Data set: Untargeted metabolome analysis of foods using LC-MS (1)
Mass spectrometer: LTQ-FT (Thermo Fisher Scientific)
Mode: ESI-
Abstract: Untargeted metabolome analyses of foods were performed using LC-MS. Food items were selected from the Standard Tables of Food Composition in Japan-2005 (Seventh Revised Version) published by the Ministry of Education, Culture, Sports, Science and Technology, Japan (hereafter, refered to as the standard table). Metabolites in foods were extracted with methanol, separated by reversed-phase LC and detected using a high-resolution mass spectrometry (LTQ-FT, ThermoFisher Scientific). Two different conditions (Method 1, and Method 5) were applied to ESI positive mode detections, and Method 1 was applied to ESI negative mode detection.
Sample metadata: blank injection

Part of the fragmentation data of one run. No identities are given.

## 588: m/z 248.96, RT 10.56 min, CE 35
data = [(112.92, 100), (180.92, 31), (205.02, 3)]

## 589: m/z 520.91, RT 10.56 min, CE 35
data = [(248.89, 11), (316.77, 26), (384.70, 100), (431.97, 3), (451.50, 3), (452.89, 43), (469.19, 7), (485.05, 2), (502.87, 10)]

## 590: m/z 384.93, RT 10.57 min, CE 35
data = [(248.87, 62), (271.05, 3), (272.01, 3), (316.91, 100), (339.02, 8), (340.94, 13), (357.06, 5), (367.04, 7)]

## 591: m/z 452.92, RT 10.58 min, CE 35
data = [(249.07, 7), (316.79, 100), (322.98, 4), (365.94, 2), (369.00, 4), (377.19, 2), (384.74, 41), (391.11, 2), (407.32, 9)]

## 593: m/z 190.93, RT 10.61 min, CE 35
data = [(146.87, 100)]

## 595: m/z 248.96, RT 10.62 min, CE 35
data = [(112.92, 100), (180.90, 37), (203.21, 15), (212.85, 5), (213.81, 7), (231.26, 3)]

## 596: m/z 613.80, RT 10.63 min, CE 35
data = [(398.59, 24), (400.04, 34), (445.20, 26), (461.04, 27), (500.11, 14), (544.75, 57), (545.94, 61), (552.60, 31), (568.00, 100), (572.90, 20), (585.84, 44), (595.91, 38)]

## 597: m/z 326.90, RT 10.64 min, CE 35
data = [(112.91, 13), (145.78, 5), (146.77, 6), (179.10, 6), (180.86, 4), (190.88, 75), (213.28, 4), (242.94, 10), (258.83, 58), (280.88, 100), (282.85, 17), (309.49, 7)]

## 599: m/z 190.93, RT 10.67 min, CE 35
data = [(146.85, 100)]

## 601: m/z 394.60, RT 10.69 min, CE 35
data = [(190.96, 7), (258.90, 8), (305.96, 7), (310.07, 7), (319.79, 8), (321.21, 8), (327.08, 100), (331.11, 13), (338.96, 23), (347.98, 44), (348.76, 30), (349.71, 14), (350.88, 66)]

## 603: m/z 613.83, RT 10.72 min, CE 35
data = [(461.92, 29), (465.85, 63), (486.44, 100), (506.92, 44), (539.85, 19), (549.75, 66), (556.02, 7), (558.51, 26), (567.21, 25), (569.38, 50), (571.79, 79), (595.69, 15)]

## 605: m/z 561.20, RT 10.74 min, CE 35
data = [(410.63, 31), (425.23, 34), (470.94, 17), (492.67, 53), (498.73, 8), (514.79, 100), (515.67, 72), (518.12, 24), (519.08, 14), (525.63, 14), (537.39, 31), (542.85, 19)]

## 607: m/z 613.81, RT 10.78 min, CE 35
data = [(544.92, 32), (546.45, 41), (567.89, 100), (569.70, 7), (572.00, 63), (575.54, 82), (591.43, 23), (595.65, 67), (604.54, 17)]

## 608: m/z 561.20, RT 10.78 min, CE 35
data = [(383.29, 12), (398.85, 17), (446.79, 11), (472.74, 36), (476.65, 18), (514.80, 56), (516.26, 88), (517.05, 40), (526.78, 12), (529.05, 100), (538.22, 95), (542.73, 86), (543.83, 25)]

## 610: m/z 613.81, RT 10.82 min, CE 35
data = [(538.42, 20), (555.88, 22), (559.89, 25), (567.83, 16), (569.32, 13), (573.72, 45), (581.22, 14), (594.53, 14), (595.84, 100), (598.47, 35)]

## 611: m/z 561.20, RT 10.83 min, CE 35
data = [(436.13, 22), (465.14, 56), (471.15, 20), (472.89, 10), (473.87, 8), (489.94, 15), (492.72, 35), (514.67, 40), (516.77, 100), (517.86, 11), (537.46, 92), (539.76, 8), (542.86, 9), (551.32, 23)]

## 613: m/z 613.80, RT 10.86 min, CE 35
data = [(329.72, 9), (434.32, 17), (477.03, 18), (540.89, 33), (546.06, 9), (568.12, 41), (573.25, 24), (586.99, 13), (593.89, 19), (595.94, 40), (599.11, 12), (604.53, 100), (605.22, 29), (611.72, 9)]

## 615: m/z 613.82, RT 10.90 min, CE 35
data = [(437.93, 43), (525.73, 34), (526.33, 30), (545.81, 100), (567.86, 68), (569.15, 73), (571.80, 52), (595.36, 86), (596.99, 83), (605.39, 45)]

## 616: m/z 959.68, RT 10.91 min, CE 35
data = [(890.90, 100), (913.47, 48), (949.94, 27)]

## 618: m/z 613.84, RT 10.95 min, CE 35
data = [(524.02, 5), (525.54, 60), (552.94, 9), (567.34, 23), (568.01, 66), (569.69, 10), (586.89, 22), (590.72, 8), (595.70, 100)]

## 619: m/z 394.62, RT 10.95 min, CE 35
data = [(248.67, 21), (347.69, 34), (348.41, 50), (350.19, 37), (350.99, 61), (376.62, 100)]

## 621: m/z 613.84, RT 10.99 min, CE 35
data = [(342.43, 15), (467.85, 22), (525.33, 50), (525.99, 60), (567.22, 8), (567.84, 70), (569.26, 12), (569.96, 65), (577.15, 53), (581.90, 100), (590.21, 11), (592.80, 16), (595.72, 12), (613.64, 26)]

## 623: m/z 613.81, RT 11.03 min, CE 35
data = [(426.96, 100), (517.89, 30), (525.83, 59), (596.28, 30)]

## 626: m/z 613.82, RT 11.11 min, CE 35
data = [(515.91, 32), (524.14, 21), (525.53, 14), (542.70, 33), (549.76, 23), (567.72, 100), (569.01, 15), (582.47, 13), (583.82, 22), (585.66, 73), (590.39, 29), (601.00, 9), (604.84, 71), (605.73, 14)]

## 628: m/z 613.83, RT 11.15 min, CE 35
data = [(211.89, 12), (485.28, 16), (523.53, 25), (561.60, 100), (565.23, 48), (570.01, 31), (573.13, 39), (585.85, 14), (587.69, 43), (591.84, 39), (594.99, 8), (596.22, 22), (604.33, 80)]

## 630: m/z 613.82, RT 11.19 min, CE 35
data = [(305.09, 16), (467.88, 18), (500.98, 23), (523.42, 43), (525.64, 14), (538.30, 21), (567.83, 30), (569.33, 73), (577.25, 45), (584.29, 18), (590.15, 48), (590.82, 38), (595.88, 12), (604.31, 100)]

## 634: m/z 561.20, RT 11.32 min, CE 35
data = [(415.29, 25), (449.08, 21), (486.96, 33), (487.88, 12), (502.76, 33), (514.94, 34), (516.09, 74), (517.26, 13), (528.61, 34), (533.10, 23), (538.05, 64), (542.51, 35), (543.47, 35), (552.31, 100)]

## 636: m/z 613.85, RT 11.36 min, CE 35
data = [(482.07, 17), (521.73, 20), (524.88, 14), (538.08, 40), (539.80, 24), (555.74, 26), (561.40, 33), (565.14, 18), (568.01, 10), (569.35, 13), (587.14, 15), (590.68, 100), (596.70, 44), (606.16, 52)]

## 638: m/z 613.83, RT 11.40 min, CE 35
data = [(362.17, 19), (461.94, 26), (473.12, 28), (476.97, 26), (526.08, 25), (550.19, 23), (557.64, 36), (566.96, 15), (567.63, 65), (570.61, 20), (577.97, 38), (581.39, 44), (590.40, 49), (613.51, 100)]

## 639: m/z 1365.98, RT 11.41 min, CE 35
data = [(765.06, 62), (1214.14, 100)]
